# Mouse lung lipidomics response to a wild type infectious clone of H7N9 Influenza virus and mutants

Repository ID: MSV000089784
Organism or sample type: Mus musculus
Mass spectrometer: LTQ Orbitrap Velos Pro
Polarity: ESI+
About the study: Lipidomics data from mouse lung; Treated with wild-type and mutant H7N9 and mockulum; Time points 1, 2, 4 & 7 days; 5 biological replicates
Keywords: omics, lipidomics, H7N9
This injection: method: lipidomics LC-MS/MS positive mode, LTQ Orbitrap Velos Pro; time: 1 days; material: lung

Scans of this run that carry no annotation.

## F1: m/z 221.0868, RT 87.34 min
m=109.110;h=4, m=111.149;h=4, m=125.117;h=9, m=133.039;h=6, m=137.098;h=4, m=147.142;h=3, m=151.026;h=5, m=153.029;h=3, m=161.058;h=47, m=163.161;h=24, m=165.091;h=16, m=175.156;h=12, m=177.186;h=6, m=179.017;h=13, m=180.109;h=7, m=193.112;h=7, m=203.099;h=100, m=204.215;h=3

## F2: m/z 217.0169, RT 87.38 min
m=113.975;h=15, m=115.065;h=2, m=121.082;h=6, m=128.089;h=2, m=129.067;h=5, m=135.118;h=5, m=139.177;h=3, m=155.134;h=60, m=157.088;h=85, m=158.040;h=27, m=159.097;h=10, m=161.208;h=17, m=173.159;h=100, m=174.148;h=6, m=176.015;h=62, m=189.115;h=3, m=199.121;h=100, m=200.116;h=33

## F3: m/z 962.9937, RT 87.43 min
m=580.001;h=10, m=617.726;h=13, m=632.610;h=16, m=682.117;h=11, m=691.352;h=10, m=704.680;h=12, m=768.769;h=13, m=785.587;h=14, m=857.411;h=11, m=875.702;h=10, m=901.906;h=12, m=903.055;h=25, m=905.074;h=90, m=918.941;h=10, m=927.490;h=13, m=928.177;h=39, m=944.780;h=59, m=945.914;h=100

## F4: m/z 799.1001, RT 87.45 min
m=184.056;h=17, m=429.185;h=14, m=524.712;h=12, m=525.675;h=18, m=553.332;h=12, m=605.229;h=15, m=657.620;h=13, m=711.835;h=14, m=724.693;h=18, m=725.629;h=21, m=738.552;h=22, m=739.611;h=80, m=740.774;h=30, m=755.793;h=32, m=756.759;h=11, m=763.786;h=11, m=780.737;h=53, m=781.771;h=100

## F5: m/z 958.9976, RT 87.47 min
m=547.581;h=11, m=765.188;h=26, m=768.657;h=13, m=781.158;h=10, m=789.348;h=17, m=812.786;h=20, m=828.056;h=13, m=840.619;h=16, m=874.038;h=11, m=897.291;h=10, m=898.931;h=24, m=899.843;h=10, m=900.999;h=48, m=901.784;h=15, m=914.734;h=11, m=916.019;h=12, m=940.924;h=100, m=942.055;h=32

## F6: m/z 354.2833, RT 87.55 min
m=103.053;h=100, m=175.043;h=68, m=294.237;h=1, m=335.228;h=1, m=337.260;h=31

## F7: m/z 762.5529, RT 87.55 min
m=100.112;h=100, m=125.000;h=4, m=184.072;h=85, m=185.076;h=4, m=186.077;h=1, m=439.202;h=4, m=495.263;h=22, m=551.325;h=12, m=607.386;h=3

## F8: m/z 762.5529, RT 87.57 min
m=184.076;h=15, m=185.033;h=1, m=505.335;h=1, m=507.112;h=1, m=577.671;h=2, m=607.372;h=9, m=663.478;h=100, m=664.357;h=3, m=702.676;h=4, m=703.642;h=1, m=704.713;h=2, m=717.709;h=1, m=718.677;h=1, m=719.511;h=1, m=726.459;h=1, m=743.966;h=2, m=744.765;h=6, m=745.947;h=3

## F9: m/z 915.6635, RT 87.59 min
m=469.375;h=100, m=470.315;h=2, m=483.530;h=2, m=627.677;h=2, m=657.577;h=1, m=755.776;h=2, m=825.483;h=1, m=827.394;h=2, m=828.341;h=1, m=830.713;h=2, m=853.937;h=2, m=855.850;h=7, m=857.136;h=5, m=880.652;h=1, m=881.578;h=2, m=897.011;h=4, m=897.925;h=14, m=898.867;h=1

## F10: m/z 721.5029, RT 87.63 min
m=184.073;h=26, m=469.370;h=17, m=517.382;h=14, m=533.476;h=16, m=547.471;h=15, m=559.498;h=15, m=573.539;h=15, m=575.416;h=20, m=603.531;h=20, m=623.655;h=31, m=633.594;h=24, m=647.602;h=31, m=661.505;h=77, m=663.385;h=17, m=686.696;h=17, m=702.823;h=27, m=703.646;h=100, m=704.580;h=17

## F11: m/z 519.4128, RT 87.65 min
m=255.140;h=8, m=313.125;h=11, m=327.197;h=7, m=371.250;h=8, m=387.276;h=7, m=431.312;h=14, m=434.737;h=5, m=445.374;h=18, m=457.521;h=7, m=459.320;h=39, m=461.366;h=20, m=473.547;h=9, m=474.427;h=7, m=483.259;h=10, m=484.351;h=8, m=501.342;h=100, m=502.391;h=14, m=503.224;h=7

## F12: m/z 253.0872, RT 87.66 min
m=100.112;h=7, m=108.926;h=45, m=109.101;h=3, m=116.967;h=6, m=123.116;h=2, m=126.937;h=10, m=132.962;h=16, m=150.973;h=5, m=168.983;h=100, m=179.067;h=5, m=193.001;h=2, m=193.019;h=3, m=195.035;h=5, m=195.099;h=3, m=211.030;h=25, m=211.151;h=2, m=217.157;h=4, m=235.166;h=4

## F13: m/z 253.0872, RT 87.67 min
m=111.121;h=2, m=123.155;h=3, m=137.176;h=4, m=153.060;h=3, m=165.122;h=2, m=168.995;h=7, m=175.019;h=3, m=179.024;h=5, m=192.986;h=17, m=195.044;h=15, m=197.109;h=5, m=207.236;h=5, m=209.908;h=3, m=211.001;h=100, m=217.151;h=11, m=225.171;h=3, m=235.121;h=51, m=236.042;h=4

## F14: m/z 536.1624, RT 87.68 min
m=100.112;h=4, m=147.065;h=3, m=149.044;h=58, m=167.055;h=14, m=221.083;h=14, m=223.062;h=10, m=225.042;h=3, m=239.094;h=5, m=281.050;h=72, m=299.060;h=100, m=326.964;h=6, m=341.017;h=11, m=344.974;h=23, m=355.067;h=3, m=359.027;h=14, m=415.035;h=47, m=417.856;h=9, m=476.869;h=11

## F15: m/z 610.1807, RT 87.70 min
m=149.044;h=45, m=167.054;h=11, m=221.083;h=49, m=225.042;h=6, m=239.094;h=27, m=255.232;h=4, m=266.997;h=15, m=281.050;h=37, m=283.262;h=32, m=285.008;h=100, m=299.060;h=44, m=311.293;h=5, m=326.962;h=4, m=344.974;h=18, m=355.068;h=92, m=400.983;h=26, m=415.035;h=6, m=418.993;h=18

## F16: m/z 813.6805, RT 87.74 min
m=183.989;h=100, m=618.765;h=3, m=627.660;h=5, m=628.706;h=38, m=673.641;h=6, m=726.748;h=4, m=728.570;h=4, m=739.770;h=4, m=751.889;h=4, m=753.004;h=3, m=753.692;h=16, m=754.658;h=7, m=755.717;h=8, m=770.651;h=3, m=777.630;h=3, m=794.945;h=7, m=795.776;h=56, m=796.882;h=4

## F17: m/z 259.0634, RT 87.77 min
m=145.014;h=7, m=156.892;h=32, m=159.132;h=9, m=171.101;h=6, m=173.161;h=9, m=175.030;h=10, m=185.083;h=11, m=187.172;h=7, m=189.202;h=12, m=194.993;h=8, m=197.935;h=11, m=199.180;h=37, m=201.101;h=10, m=217.019;h=78, m=230.182;h=7, m=231.295;h=11, m=241.162;h=100, m=242.213;h=35

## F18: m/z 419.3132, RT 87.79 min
m=71.092;h=10, m=113.120;h=3, m=127.047;h=56, m=141.051;h=6, m=148.916;h=12, m=261.170;h=8, m=271.118;h=4, m=275.056;h=100, m=278.973;h=3, m=289.241;h=7, m=293.113;h=28, m=331.309;h=5, m=345.168;h=4, m=359.223;h=5, m=361.201;h=4, m=363.098;h=4, m=401.352;h=19, m=402.255;h=4

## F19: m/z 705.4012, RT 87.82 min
m=94.099;h=6, m=95.085;h=6, m=123.041;h=19, m=137.056;h=10, m=181.082;h=24, m=184.072;h=48, m=195.098;h=16, m=255.119;h=7, m=259.064;h=100, m=269.142;h=7, m=304.253;h=7, m=327.078;h=18, m=345.029;h=6, m=386.411;h=6, m=441.942;h=7, m=469.328;h=14, m=579.355;h=9, m=629.241;h=6

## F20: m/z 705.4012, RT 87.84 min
m=184.087;h=2, m=259.064;h=64, m=427.282;h=3, m=449.365;h=2, m=469.365;h=100, m=470.188;h=3, m=533.298;h=2, m=559.433;h=3, m=575.336;h=2, m=579.413;h=8, m=617.570;h=3, m=631.506;h=4, m=643.658;h=2, m=645.575;h=8, m=647.518;h=5, m=686.900;h=4, m=687.695;h=12, m=688.574;h=2

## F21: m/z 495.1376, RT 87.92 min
m=217.017;h=2, m=259.064;h=100, m=327.076;h=1, m=383.139;h=10, m=439.201;h=19

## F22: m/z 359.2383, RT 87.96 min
m=123.098;h=15, m=137.066;h=16, m=197.121;h=15, m=211.149;h=35, m=213.067;h=12, m=255.192;h=12, m=271.210;h=33, m=277.291;h=14, m=285.248;h=19, m=299.293;h=24, m=300.946;h=25, m=303.230;h=18, m=311.226;h=11, m=313.258;h=12, m=314.290;h=12, m=317.101;h=25, m=341.273;h=100, m=342.226;h=46

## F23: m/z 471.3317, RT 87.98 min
m=209.111;h=31, m=255.155;h=19, m=267.239;h=29, m=271.265;h=51, m=281.275;h=30, m=283.198;h=23, m=325.113;h=22, m=330.321;h=20, m=331.302;h=36, m=341.245;h=35, m=367.296;h=19, m=383.275;h=32, m=397.226;h=54, m=409.341;h=19, m=411.245;h=67, m=413.307;h=29, m=453.349;h=100, m=454.371;h=38

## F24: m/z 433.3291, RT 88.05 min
m=85.109;h=32, m=99.062;h=17, m=127.085;h=63, m=141.108;h=69, m=149.007;h=24, m=210.991;h=6, m=275.101;h=98, m=289.087;h=100, m=293.151;h=27, m=307.213;h=22, m=319.002;h=6, m=320.921;h=45, m=322.958;h=34, m=345.157;h=5, m=373.242;h=8, m=375.215;h=7, m=415.411;h=23, m=416.275;h=9

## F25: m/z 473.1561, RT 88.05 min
m=103.075;h=24, m=116.968;h=23, m=137.056;h=5, m=181.082;h=6, m=195.035;h=100, m=195.097;h=5, m=197.076;h=5, m=209.077;h=9, m=237.082;h=37, m=255.119;h=9, m=267.120;h=13, m=281.133;h=6, m=296.940;h=15, m=313.159;h=5, m=325.161;h=8, m=341.155;h=8, m=361.156;h=11, m=417.216;h=15

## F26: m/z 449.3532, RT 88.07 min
m=95.085;h=7, m=109.100;h=10, m=111.116;h=6, m=120.924;h=4, m=123.116;h=9, m=137.132;h=4, m=147.181;h=4, m=149.023;h=7, m=150.026;h=12, m=209.835;h=4, m=271.121;h=4, m=277.137;h=6, m=352.832;h=4, m=366.888;h=4, m=389.272;h=4, m=431.317;h=9, m=442.759;h=4, m=449.355;h=100

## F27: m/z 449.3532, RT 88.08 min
m=85.103;h=27, m=86.093;h=12, m=141.074;h=81, m=142.147;h=59, m=143.147;h=20, m=289.098;h=34, m=290.148;h=87, m=291.165;h=100, m=307.214;h=10, m=308.168;h=39, m=309.159;h=29, m=349.266;h=11, m=389.318;h=37, m=391.253;h=20, m=403.454;h=9, m=431.393;h=79, m=432.259;h=12, m=433.179;h=11

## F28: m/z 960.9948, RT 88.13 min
m=650.069;h=10, m=660.815;h=9, m=690.696;h=9, m=697.374;h=9, m=756.760;h=17, m=767.013;h=15, m=830.794;h=22, m=848.593;h=15, m=876.152;h=12, m=879.937;h=12, m=900.817;h=13, m=901.771;h=11, m=902.989;h=38, m=903.623;h=12, m=924.955;h=21, m=925.846;h=33, m=943.013;h=69, m=943.924;h=100

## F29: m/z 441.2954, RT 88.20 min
m=123.060;h=13, m=237.116;h=15, m=251.001;h=20, m=253.077;h=17, m=259.053;h=21, m=269.193;h=30, m=283.128;h=29, m=309.158;h=28, m=311.118;h=33, m=315.180;h=27, m=323.156;h=13, m=353.147;h=21, m=367.207;h=33, m=381.166;h=63, m=383.242;h=28, m=395.368;h=12, m=423.319;h=100, m=424.354;h=40

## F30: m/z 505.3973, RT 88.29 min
m=305.377;h=9, m=311.243;h=9, m=319.273;h=11, m=329.240;h=8, m=389.344;h=10, m=406.304;h=11, m=417.366;h=15, m=443.393;h=11, m=445.327;h=51, m=447.147;h=35, m=448.194;h=10, m=460.348;h=19, m=463.389;h=10, m=469.440;h=12, m=486.820;h=21, m=487.471;h=100, m=488.438;h=31, m=496.779;h=16

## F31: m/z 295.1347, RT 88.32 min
m=122.999;h=10, m=137.026;h=4, m=177.102;h=4, m=179.081;h=4, m=181.087;h=5, m=183.061;h=3, m=207.083;h=4, m=221.087;h=9, m=234.990;h=18, m=237.033;h=100, m=239.199;h=4, m=249.138;h=8, m=253.154;h=7, m=259.223;h=13, m=267.216;h=5, m=276.273;h=4, m=277.168;h=97, m=278.163;h=7

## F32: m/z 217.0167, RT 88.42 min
m=114.038;h=12, m=129.015;h=16, m=130.042;h=7, m=135.094;h=9, m=146.985;h=18, m=155.135;h=63, m=156.172;h=9, m=157.092;h=80, m=157.996;h=36, m=173.055;h=85, m=175.066;h=53, m=176.005;h=76, m=183.028;h=11, m=185.070;h=8, m=189.152;h=9, m=198.182;h=6, m=199.085;h=100, m=200.154;h=16

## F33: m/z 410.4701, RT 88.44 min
m=100.136;h=6, m=216.991;h=64, m=239.134;h=5, m=280.198;h=7, m=311.265;h=10, m=323.241;h=5, m=329.207;h=6, m=350.228;h=31, m=351.221;h=14, m=352.212;h=12, m=365.276;h=10, m=366.254;h=6, m=368.323;h=6, m=369.215;h=14, m=374.207;h=11, m=375.159;h=5, m=392.264;h=100, m=393.349;h=46

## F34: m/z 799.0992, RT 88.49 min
m=184.092;h=16, m=455.191;h=11, m=525.563;h=19, m=669.464;h=15, m=699.812;h=11, m=711.091;h=22, m=725.461;h=12, m=737.144;h=11, m=737.931;h=18, m=739.125;h=29, m=739.746;h=71, m=740.675;h=28, m=741.530;h=27, m=755.395;h=32, m=763.816;h=16, m=780.682;h=59, m=781.700;h=100, m=782.686;h=14

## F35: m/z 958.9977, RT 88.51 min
m=637.596;h=14, m=659.622;h=22, m=673.738;h=16, m=679.751;h=18, m=765.243;h=22, m=771.938;h=18, m=798.917;h=16, m=870.835;h=20, m=896.940;h=14, m=898.816;h=75, m=899.663;h=29, m=900.898;h=60, m=913.086;h=18, m=914.995;h=23, m=923.209;h=18, m=929.175;h=24, m=940.835;h=100, m=941.757;h=46

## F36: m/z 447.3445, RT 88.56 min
m=85.115;h=20, m=99.098;h=16, m=141.090;h=63, m=149.058;h=7, m=167.035;h=2, m=287.144;h=2, m=289.106;h=100, m=307.184;h=33, m=429.405;h=1, m=431.087;h=2

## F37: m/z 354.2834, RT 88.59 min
m=103.080;h=100, m=175.050;h=66, m=294.167;h=1, m=336.413;h=7, m=337.258;h=30

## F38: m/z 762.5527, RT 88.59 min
m=100.112;h=100, m=124.999;h=5, m=184.072;h=91, m=185.076;h=4, m=186.077;h=1, m=439.201;h=4, m=495.263;h=22, m=551.325;h=13, m=607.389;h=3

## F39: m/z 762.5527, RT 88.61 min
m=183.966;h=13, m=185.086;h=1, m=282.060;h=1, m=433.058;h=1, m=577.529;h=3, m=607.379;h=10, m=663.431;h=100, m=664.497;h=2, m=674.691;h=2, m=688.725;h=1, m=699.691;h=1, m=702.611;h=5, m=704.726;h=2, m=719.602;h=1, m=726.474;h=1, m=743.713;h=3, m=744.766;h=7, m=745.629;h=3

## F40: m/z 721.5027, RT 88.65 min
m=98.921;h=6, m=100.112;h=11, m=121.864;h=5, m=123.041;h=8, m=137.057;h=10, m=145.062;h=6, m=181.082;h=10, m=184.072;h=100, m=185.077;h=15, m=197.076;h=8, m=305.300;h=6, m=326.902;h=6, m=330.881;h=6, m=705.353;h=6, m=709.450;h=6

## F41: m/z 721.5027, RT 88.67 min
m=517.391;h=19, m=529.514;h=14, m=533.440;h=14, m=547.473;h=17, m=573.461;h=13, m=575.450;h=13, m=578.589;h=15, m=591.333;h=19, m=623.620;h=23, m=633.440;h=18, m=647.219;h=13, m=661.365;h=100, m=663.548;h=22, m=677.048;h=13, m=685.701;h=23, m=687.164;h=16, m=702.963;h=42, m=703.724;h=100

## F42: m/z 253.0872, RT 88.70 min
m=100.112;h=5, m=108.926;h=44, m=109.101;h=3, m=116.968;h=8, m=123.080;h=2, m=126.937;h=11, m=132.962;h=16, m=150.973;h=5, m=168.983;h=100, m=177.126;h=2, m=179.067;h=5, m=195.035;h=4, m=195.099;h=3, m=211.030;h=27, m=211.152;h=3, m=217.158;h=3, m=235.128;h=2, m=235.167;h=4

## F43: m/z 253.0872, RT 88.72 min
m=123.010;h=4, m=125.073;h=3, m=151.131;h=3, m=165.167;h=3, m=169.031;h=7, m=175.099;h=2, m=177.075;h=3, m=179.085;h=5, m=193.039;h=12, m=194.171;h=2, m=195.010;h=19, m=197.192;h=5, m=210.095;h=3, m=211.028;h=100, m=217.214;h=9, m=225.222;h=3, m=235.174;h=46, m=236.207;h=2

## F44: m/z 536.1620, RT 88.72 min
m=100.112;h=3, m=147.065;h=4, m=149.044;h=56, m=167.055;h=13, m=221.083;h=11, m=223.062;h=11, m=225.041;h=3, m=239.094;h=6, m=281.050;h=74, m=299.060;h=100, m=326.963;h=6, m=341.016;h=9, m=344.974;h=24, m=359.027;h=15, m=415.034;h=43, m=417.855;h=9, m=476.869;h=11, m=503.107;h=2

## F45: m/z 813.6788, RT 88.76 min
m=184.002;h=100, m=567.277;h=5, m=609.529;h=4, m=627.624;h=4, m=628.626;h=34, m=726.657;h=4, m=728.580;h=4, m=739.668;h=5, m=751.960;h=4, m=753.165;h=5, m=753.904;h=8, m=754.823;h=13, m=755.832;h=9, m=756.804;h=5, m=771.596;h=3, m=777.657;h=4, m=795.703;h=62, m=796.823;h=6

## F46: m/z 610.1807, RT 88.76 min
m=100.112;h=3, m=149.044;h=21, m=167.055;h=6, m=221.083;h=33, m=225.041;h=3, m=239.094;h=16, m=255.231;h=2, m=266.998;h=6, m=281.050;h=19, m=283.262;h=15, m=285.008;h=40, m=299.060;h=25, m=311.291;h=3, m=344.976;h=6, m=355.068;h=100, m=400.983;h=12, m=415.034;h=8, m=418.994;h=8

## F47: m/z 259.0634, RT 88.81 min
m=137.081;h=8, m=151.004;h=8, m=156.994;h=31, m=161.093;h=10, m=165.123;h=5, m=170.995;h=6, m=175.116;h=6, m=183.057;h=5, m=185.114;h=11, m=189.197;h=12, m=199.141;h=9, m=201.121;h=11, m=202.059;h=5, m=203.157;h=9, m=213.143;h=15, m=217.026;h=100, m=241.198;h=53, m=242.158;h=34

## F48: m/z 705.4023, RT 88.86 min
m=123.041;h=15, m=181.083;h=14, m=184.072;h=45, m=195.098;h=9, m=197.077;h=8, m=253.137;h=8, m=255.119;h=13, m=259.064;h=100, m=311.185;h=11, m=337.840;h=7, m=367.177;h=6, m=426.791;h=8, m=453.215;h=10, m=469.337;h=10, m=601.105;h=7, m=601.863;h=7, m=617.467;h=8, m=671.385;h=6

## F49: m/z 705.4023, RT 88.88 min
m=258.964;h=64, m=469.325;h=100, m=501.373;h=2, m=517.442;h=3, m=531.475;h=4, m=559.552;h=4, m=573.529;h=3, m=575.365;h=5, m=579.420;h=8, m=617.498;h=2, m=631.487;h=3, m=645.611;h=9, m=647.563;h=3, m=649.539;h=2, m=661.389;h=3, m=686.801;h=4, m=687.686;h=10, m=688.690;h=2

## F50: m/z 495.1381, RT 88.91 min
m=217.017;h=2, m=259.064;h=100, m=327.076;h=2, m=383.139;h=9, m=439.201;h=19

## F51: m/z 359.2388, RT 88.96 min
m=123.111;h=11, m=211.119;h=14, m=215.121;h=11, m=237.141;h=14, m=253.183;h=12, m=255.242;h=16, m=271.175;h=40, m=285.195;h=17, m=299.011;h=36, m=301.270;h=10, m=313.262;h=15, m=314.351;h=12, m=317.134;h=25, m=323.358;h=12, m=324.231;h=13, m=341.232;h=100, m=342.208;h=61, m=359.240;h=92

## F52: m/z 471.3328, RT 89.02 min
m=235.184;h=14, m=237.151;h=13, m=255.182;h=14, m=267.117;h=12, m=271.264;h=24, m=281.160;h=15, m=311.231;h=13, m=330.329;h=14, m=331.270;h=19, m=339.303;h=27, m=341.253;h=30, m=353.255;h=13, m=383.371;h=30, m=397.369;h=30, m=411.322;h=49, m=413.263;h=34, m=453.331;h=100, m=454.312;h=36

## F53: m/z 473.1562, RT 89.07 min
m=103.075;h=18, m=116.968;h=15, m=123.041;h=9, m=181.082;h=5, m=195.035;h=100, m=209.075;h=7, m=237.082;h=36, m=255.119;h=9, m=267.119;h=11, m=269.137;h=4, m=281.134;h=5, m=296.940;h=14, m=313.161;h=4, m=325.162;h=5, m=341.157;h=4, m=361.156;h=7, m=399.195;h=5, m=417.215;h=15

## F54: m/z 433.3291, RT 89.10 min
m=85.118;h=27, m=99.097;h=14, m=127.061;h=57, m=141.048;h=60, m=148.976;h=20, m=209.004;h=5, m=210.939;h=7, m=275.074;h=100, m=289.086;h=94, m=293.198;h=28, m=307.133;h=23, m=318.922;h=6, m=320.950;h=49, m=322.903;h=38, m=345.164;h=4, m=373.110;h=6, m=415.329;h=26, m=416.329;h=7

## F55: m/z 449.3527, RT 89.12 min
m=95.085;h=38, m=98.078;h=16, m=109.101;h=50, m=121.100;h=22, m=123.116;h=51, m=135.116;h=26, m=137.131;h=27, m=139.073;h=14, m=149.022;h=53, m=150.027;h=25, m=244.292;h=15, m=262.151;h=16, m=340.262;h=16, m=361.275;h=17, m=393.253;h=14, m=393.270;h=14, m=431.312;h=32, m=449.350;h=100

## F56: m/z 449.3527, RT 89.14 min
m=99.072;h=33, m=100.079;h=14, m=141.074;h=87, m=142.121;h=65, m=143.122;h=17, m=289.135;h=38, m=290.172;h=86, m=291.158;h=100, m=307.232;h=10, m=308.203;h=28, m=309.208;h=30, m=361.346;h=12, m=389.365;h=32, m=391.173;h=20, m=413.306;h=8, m=431.411;h=82, m=432.348;h=15, m=433.226;h=13

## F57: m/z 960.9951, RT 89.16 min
m=627.063;h=8, m=683.715;h=6, m=756.668;h=23, m=766.934;h=7, m=772.708;h=8, m=788.782;h=6, m=872.714;h=10, m=884.837;h=9, m=886.294;h=10, m=886.897;h=14, m=900.787;h=18, m=901.842;h=9, m=903.087;h=26, m=925.311;h=11, m=926.052;h=32, m=928.902;h=8, m=942.865;h=40, m=944.023;h=100

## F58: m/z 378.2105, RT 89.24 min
m=100.112;h=41, m=109.101;h=58, m=123.080;h=45, m=162.015;h=36, m=166.881;h=39, m=189.882;h=35, m=207.098;h=37, m=278.003;h=39, m=293.269;h=41, m=359.256;h=47, m=360.211;h=48, m=360.279;h=100, m=366.971;h=38

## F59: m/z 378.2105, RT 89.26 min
m=97.114;h=16, m=99.089;h=19, m=113.024;h=15, m=290.361;h=9, m=293.298;h=9, m=315.212;h=11, m=318.170;h=22, m=319.266;h=25, m=320.221;h=15, m=321.210;h=9, m=333.284;h=13, m=334.266;h=11, m=336.274;h=11, m=342.373;h=9, m=343.246;h=20, m=359.352;h=28, m=360.256;h=100, m=361.260;h=56

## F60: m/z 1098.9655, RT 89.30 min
m=843.810;h=5, m=903.732;h=6, m=904.917;h=100, m=911.066;h=8, m=923.862;h=6, m=982.277;h=7, m=1013.072;h=5, m=1013.904;h=9, m=1020.366;h=5, m=1039.069;h=16, m=1040.033;h=5, m=1041.697;h=9, m=1054.724;h=7, m=1056.577;h=7, m=1063.266;h=12, m=1080.097;h=6, m=1081.030;h=81, m=1082.091;h=13

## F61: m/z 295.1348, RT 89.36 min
m=123.053;h=6, m=137.065;h=7, m=149.056;h=8, m=157.016;h=3, m=159.101;h=5, m=177.043;h=3, m=207.027;h=6, m=209.119;h=4, m=221.125;h=7, m=235.091;h=13, m=237.023;h=100, m=249.198;h=10, m=253.063;h=7, m=259.147;h=8, m=263.230;h=4, m=267.245;h=8, m=277.193;h=73, m=278.117;h=6

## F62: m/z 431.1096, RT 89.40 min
m=98.984;h=100, m=100.111;h=1, m=149.044;h=2, m=172.977;h=1, m=197.077;h=1, m=208.952;h=30, m=209.077;h=2, m=210.949;h=16, m=227.041;h=2, m=283.114;h=1, m=311.292;h=3, m=316.924;h=7, m=318.921;h=3, m=320.917;h=5, m=343.014;h=3, m=361.024;h=5

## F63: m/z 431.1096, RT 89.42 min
m=194.988;h=3, m=208.892;h=12, m=210.988;h=8, m=237.004;h=54, m=311.245;h=4, m=318.869;h=51, m=319.786;h=5, m=320.850;h=100, m=321.927;h=6, m=340.917;h=5, m=343.000;h=21, m=357.044;h=3, m=371.154;h=11, m=373.168;h=3, m=385.272;h=3, m=412.358;h=4, m=413.317;h=23, m=414.281;h=5

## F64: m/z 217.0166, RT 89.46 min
m=129.095;h=13, m=134.974;h=8, m=143.110;h=18, m=147.098;h=19, m=155.079;h=53, m=157.076;h=100, m=158.033;h=42, m=159.072;h=15, m=173.091;h=92, m=173.970;h=18, m=175.182;h=25, m=176.054;h=73, m=179.150;h=7, m=185.180;h=10, m=189.072;h=15, m=198.171;h=7, m=199.131;h=100, m=200.173;h=14

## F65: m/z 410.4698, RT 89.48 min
m=97.035;h=9, m=100.131;h=10, m=216.968;h=84, m=322.401;h=8, m=323.152;h=9, m=325.132;h=7, m=348.309;h=6, m=349.392;h=6, m=350.199;h=24, m=351.158;h=14, m=352.212;h=9, m=364.391;h=7, m=368.327;h=9, m=369.244;h=7, m=374.387;h=11, m=375.400;h=10, m=392.284;h=100, m=393.339;h=66

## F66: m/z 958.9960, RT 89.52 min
m=573.600;h=7, m=675.438;h=10, m=754.871;h=9, m=765.101;h=31, m=773.439;h=12, m=810.834;h=12, m=812.746;h=8, m=814.951;h=10, m=826.842;h=9, m=835.448;h=10, m=839.827;h=8, m=843.315;h=8, m=899.017;h=25, m=900.996;h=21, m=913.842;h=8, m=923.405;h=7, m=940.916;h=100, m=941.870;h=33

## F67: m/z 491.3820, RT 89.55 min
m=255.151;h=7, m=319.249;h=5, m=329.249;h=8, m=361.252;h=9, m=392.342;h=6, m=403.327;h=16, m=409.193;h=5, m=417.426;h=8, m=429.415;h=5, m=431.334;h=47, m=433.077;h=14, m=435.111;h=12, m=446.347;h=11, m=447.510;h=8, m=450.070;h=12, m=455.395;h=8, m=473.323;h=100, m=474.231;h=16

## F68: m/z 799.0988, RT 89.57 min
m=184.080;h=16, m=539.609;h=14, m=553.382;h=15, m=605.243;h=17, m=609.509;h=14, m=710.797;h=20, m=713.395;h=15, m=725.574;h=14, m=736.855;h=17, m=738.267;h=28, m=739.722;h=80, m=740.748;h=82, m=753.637;h=15, m=755.306;h=23, m=756.766;h=19, m=780.800;h=76, m=781.799;h=100, m=782.860;h=19

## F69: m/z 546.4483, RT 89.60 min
m=123.120;h=3, m=331.240;h=2, m=400.031;h=2, m=403.292;h=2, m=445.871;h=2, m=447.344;h=100, m=457.445;h=2, m=458.416;h=4, m=461.266;h=4, m=472.142;h=2, m=486.401;h=4, m=488.149;h=4, m=489.240;h=3, m=501.241;h=3, m=502.479;h=3, m=510.477;h=3, m=528.355;h=22, m=529.380;h=35

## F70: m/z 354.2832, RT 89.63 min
m=103.070;h=100, m=175.092;h=72, m=294.302;h=1, m=337.254;h=30

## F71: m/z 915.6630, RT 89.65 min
m=455.341;h=1, m=469.336;h=100, m=470.290;h=3, m=483.391;h=1, m=673.544;h=2, m=687.597;h=2, m=753.643;h=1, m=813.855;h=1, m=831.024;h=1, m=855.808;h=9, m=857.066;h=3, m=857.840;h=2, m=870.904;h=1, m=872.159;h=1, m=879.582;h=2, m=897.033;h=5, m=897.899;h=7, m=898.867;h=2

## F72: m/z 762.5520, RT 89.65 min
m=100.112;h=100, m=125.000;h=2, m=184.072;h=77, m=185.076;h=4, m=186.076;h=2, m=495.263;h=10, m=551.325;h=15, m=607.388;h=9, m=663.444;h=2

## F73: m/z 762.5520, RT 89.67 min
m=183.984;h=17, m=185.029;h=1, m=431.065;h=1, m=506.280;h=2, m=577.595;h=4, m=607.406;h=8, m=621.631;h=2, m=645.785;h=1, m=663.479;h=100, m=664.488;h=3, m=674.702;h=1, m=677.456;h=2, m=700.712;h=1, m=702.539;h=4, m=704.383;h=1, m=743.731;h=3, m=744.710;h=8, m=745.672;h=3

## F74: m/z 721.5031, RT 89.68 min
m=100.111;h=10, m=123.041;h=7, m=124.969;h=5, m=181.082;h=9, m=184.072;h=100, m=185.076;h=10, m=187.215;h=6, m=195.027;h=7, m=255.120;h=6, m=284.821;h=5, m=311.046;h=5, m=317.669;h=6, m=391.264;h=6
